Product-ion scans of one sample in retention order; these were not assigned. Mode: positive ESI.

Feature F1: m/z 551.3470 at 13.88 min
[83.0855,61] [100.1100,56] [141.0991,61] [244.2269,69] [333.3198,69] [455.2132,100] [495.2737,58] [496.3917,67] [511.0156,61] [547.8929,58]

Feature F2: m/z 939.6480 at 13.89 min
[312.2675,2] [313.3461,1] [356.1877,1] [425.1397,2] [606.0763,2] [693.1022,2] [790.8448,1] [897.6053,2] [901.6595,2] [939.6459,100]

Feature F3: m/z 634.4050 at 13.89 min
[111.0427,27] [364.2538,42] [365.3051,42] [379.7451,40] [419.3617,31] [433.9274,36] [452.2174,27] [483.4124,38] [606.3638,51] [620.4393,100]

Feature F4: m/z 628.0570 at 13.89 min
[89.0640,100] [107.0903,96] [133.0825,79] [156.1955,60] [331.2061,56] [355.2180,77] [373.2323,62] [409.2658,75] [409.7780,75] [439.2778,63]

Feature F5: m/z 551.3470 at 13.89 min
[109.0990,5] [151.0934,6] [177.1199,7] [363.1615,5] [383.1338,6] [397.2856,5] [440.2053,9] [492.3102,5] [495.2842,10] [551.3529,100]

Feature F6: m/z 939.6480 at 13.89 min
[223.1438,3] [407.3006,2] [433.2260,2] [454.2187,2] [600.3934,2] [626.8609,2] [676.6827,2] [776.2052,3] [852.0709,2] [939.6377,100]

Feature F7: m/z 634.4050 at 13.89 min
[115.1142,100] [125.0961,42] [145.1006,60] [173.1353,56] [349.3337,52] [495.4583,65] [504.4559,44] [553.3355,50] [573.5100,75] [608.3688,58]

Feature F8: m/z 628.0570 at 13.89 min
[124.1292,48] [133.0879,81] [137.1397,97] [149.1427,73] [269.2624,67] [389.2557,35] [410.2575,43] [415.2510,49] [416.2572,33] [617.4488,100]

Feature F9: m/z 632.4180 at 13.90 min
[205.1738,78] [249.1570,56] [293.6867,56] [387.2388,56] [389.2638,68] [409.2776,100] [437.7703,63] [496.8239,83] [546.5075,76] [620.1097,81]

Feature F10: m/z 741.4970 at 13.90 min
[369.3206,11] [372.1637,5] [468.3463,5] [546.0856,11] [577.0176,4] [670.5461,4] [701.4391,26] [702.4438,5] [705.5543,4] [741.5029,100]

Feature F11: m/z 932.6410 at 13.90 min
[325.1885,26] [398.2266,35] [491.4356,37] [661.4271,26] [704.4404,49] [731.5152,67] [806.4679,25] [819.7835,25] [891.1089,25] [924.2018,100]

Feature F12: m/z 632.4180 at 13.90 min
[109.0962,41] [123.1155,41] [227.2053,100] [259.1655,77] [390.2559,44] [396.2180,56] [447.2831,72] [521.3780,56] [554.8930,79] [591.3804,41]

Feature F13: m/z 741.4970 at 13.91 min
[89.0613,8] [150.0854,6] [163.1474,7] [228.2093,6] [261.1848,9] [521.4721,9] [659.2384,6] [660.4247,12] [701.4342,62] [741.4887,100]

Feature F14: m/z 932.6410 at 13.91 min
[131.0510,3] [351.2191,3] [612.4324,3] [682.4365,4] [690.4532,3] [776.4860,4] [836.2336,4] [883.6350,3] [887.0262,5] [932.6392,100]

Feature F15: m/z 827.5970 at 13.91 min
[216.1482,11] [244.1699,10] [381.2310,9] [389.2436,12] [389.2582,12] [609.8466,14] [681.4708,12] [685.0137,11] [765.6222,19] [827.6024,100]

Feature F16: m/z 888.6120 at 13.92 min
[117.0924,6] [175.1404,3] [225.1166,2] [319.7421,3] [390.2538,2] [638.1411,2] [750.3123,2] [815.0673,2] [870.6558,2] [888.6081,100]

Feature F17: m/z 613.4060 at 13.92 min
[109.1049,55] [117.0887,85] [133.0800,75] [221.1385,60] [415.2650,69] [475.3270,100] [483.0550,76] [487.3188,62] [495.3178,58] [613.4003,87]

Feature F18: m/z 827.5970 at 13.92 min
[117.0958,23] [186.1219,21] [215.1422,15] [244.1682,9] [301.7032,11] [331.2252,13] [612.3563,9] [612.4905,12] [739.5249,11] [827.5925,100]

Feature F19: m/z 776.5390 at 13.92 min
[115.0779,67] [178.1077,100] [207.1362,85] [295.1731,48] [323.2072,55] [333.2382,78] [352.7354,53] [478.1097,89] [518.8661,47] [741.6300,52]

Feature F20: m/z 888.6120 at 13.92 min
[171.0949,2] [395.1746,2] [495.4006,1] [541.4199,2] [678.7631,1] [717.6057,1] [832.8486,2] [871.6672,1] [881.0112,2] [888.6061,100]

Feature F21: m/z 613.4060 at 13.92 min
[81.0693,63] [97.1086,69] [185.1533,63] [185.1599,83] [265.1859,100] [330.2037,71] [405.4197,74] [467.7990,71] [495.3202,63] [596.5627,80]

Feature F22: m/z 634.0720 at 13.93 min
[98.9891,71] [115.1131,100] [191.1788,67] [238.1935,57] [244.1842,73] [275.1459,61] [498.4927,57] [549.3578,59] [575.4988,61] [607.3627,88]

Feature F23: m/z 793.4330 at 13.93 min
[115.0836,2] [115.1275,2] [133.0915,2] [175.1355,1] [176.1429,3] [433.8191,2] [521.6829,1] [602.3105,1] [710.4271,2] [793.4387,100]

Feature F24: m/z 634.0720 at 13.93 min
[97.0396,10] [113.1068,9] [115.0821,11] [161.1426,13] [221.1575,13] [302.6809,9] [533.3882,16] [571.0374,10] [615.5491,13] [634.0756,100]

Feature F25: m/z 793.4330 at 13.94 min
[79.0594,2] [108.0869,1] [117.0945,3] [192.1151,1] [283.1759,2] [301.2030,1] [367.7474,1] [539.4771,1] [612.2874,1] [793.4407,100]

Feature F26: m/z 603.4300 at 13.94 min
[89.0623,60] [95.0846,60] [161.1356,57] [173.1241,66] [267.9588,66] [294.2028,60] [350.3276,74] [393.2867,100] [491.2474,86] [531.4236,86]

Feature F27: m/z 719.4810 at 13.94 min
[81.0357,11] [99.0854,14] [175.1349,7] [411.2003,11] [553.3311,10] [630.0096,20] [661.5005,9] [673.5072,13] [701.6945,9] [719.4738,100]

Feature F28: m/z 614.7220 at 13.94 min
[89.0518,41] [177.1176,39] [184.9977,37] [271.2262,53] [286.1841,47] [332.2103,37] [364.3206,39] [415.2581,69] [484.3888,100] [499.9661,39]

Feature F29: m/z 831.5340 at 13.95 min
[221.0798,9] [233.1774,6] [281.0497,7] [341.0269,9] [355.0706,33] [356.0689,12] [356.0813,7] [429.0957,14] [746.5629,6] [831.5322,100]

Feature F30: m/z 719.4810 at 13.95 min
[99.0813,2] [115.0785,3] [219.1710,2] [220.1093,2] [244.1635,2] [408.2758,3] [422.2730,4] [517.3430,3] [548.3245,2] [719.4888,100]

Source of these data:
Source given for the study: cover crops
Preparation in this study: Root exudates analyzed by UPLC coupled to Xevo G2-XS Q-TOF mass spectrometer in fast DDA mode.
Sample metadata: material: root exudate
Study: CoverCrop RootExudates LCMS/MS DDA
